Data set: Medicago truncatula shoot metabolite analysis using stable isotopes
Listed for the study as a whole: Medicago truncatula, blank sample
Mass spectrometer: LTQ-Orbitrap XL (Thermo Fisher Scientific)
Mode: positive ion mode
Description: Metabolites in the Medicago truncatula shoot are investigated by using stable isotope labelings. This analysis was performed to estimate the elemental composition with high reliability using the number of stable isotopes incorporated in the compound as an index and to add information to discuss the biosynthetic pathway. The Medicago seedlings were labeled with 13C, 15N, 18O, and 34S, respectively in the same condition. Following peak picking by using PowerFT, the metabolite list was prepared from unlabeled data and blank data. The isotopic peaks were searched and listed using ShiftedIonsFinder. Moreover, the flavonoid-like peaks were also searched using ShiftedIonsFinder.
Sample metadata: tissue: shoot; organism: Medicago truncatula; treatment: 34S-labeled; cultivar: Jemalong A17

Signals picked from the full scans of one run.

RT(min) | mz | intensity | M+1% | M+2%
46.48 | 757.525 | 1.3e6 | 49 | -
46.48 | 335.258 | 8.5e5 | 22 | 2
46.48 | 784.585 | 7.6e5 | - | -
46.70 | 762.492 | 8.1e5 | 41 | 93
47.09 | 739.504 | 1.4e6 | 46 | 11
47.19 | 591.499 | 8.8e5 | - | -
47.44 | 770.578 | 1.0e6 | 50 | -
47.83 | 638.439 | 1.2e6 | 36 | 7
48.22 | 226.159 | 1.9e6 | 18 | 2
48.28 | 284.295 | 1.4e6 | 20 | -
48.43 | 784.476 | 8.8e5 | 45 | 10
48.79 | 310.310 | 1.4e6 | 21 | 2
48.99 | 686.520 | 1.8e6 | 41 | 9
49.20 | 409.274 | 7.7e5 | 29 | 4
49.50 | 825.476 | 8.1e5 | 49 | 11
49.71 | 716.523 | 1.4e6 | - | -
50.58 | 607.291 | 5.2e6 | 39 | 8
51.34 | 280.263 | 8.1e6 | 19 | 2
51.34 | 778.546 | 7.9e5 | 46 | 15
51.37 | 732.562 | 3.1e6 | 44 | 10
51.85 | 829.507 | 1.1e6 | 51 | 13
52.00 | 960.662 | 1.1e6 | 56 | 33
52.11 | 965.617 | 7.9e5 | 59 | 31
52.67 | 754.544 | 7.8e5 | 43 | 11
52.81 | 732.562 | 4.0e6 | 45 | 11
53.13 | 956.631 | 8.5e5 | 59 | 18
53.17 | 961.586 | 8.2e5 | 56 | 17
53.20 | 599.410 | 2.1e6 | 45 | 10
53.20 | 639.402 | 7.7e5 | 42 | 10
53.23 | 282.222 | 4.2e6 | 22 | 3
53.72 | 797.517 | 2.5e6 | 49 | 14
54.01 | 613.483 | 1.8e6 | 44 | 10
54.21 | 792.562 | 4.5e6 | 51 | 14
54.91 | 811.497 | 1.3e6 | 51 | 12
54.97 | 282.279 | 1.3e7 | 19 | 2
55.20 | 628.195 | 8.5e5 | 43 | 30
56.33 | 551.425 | 1.0e6 | 43 | 9
56.36 | 568.427 | 1.2e6 | 38 | 9
56.36 | 585.430 | 7.4e5 | 49 | -
56.91 | 569.298 | 1.0e6 | - | -
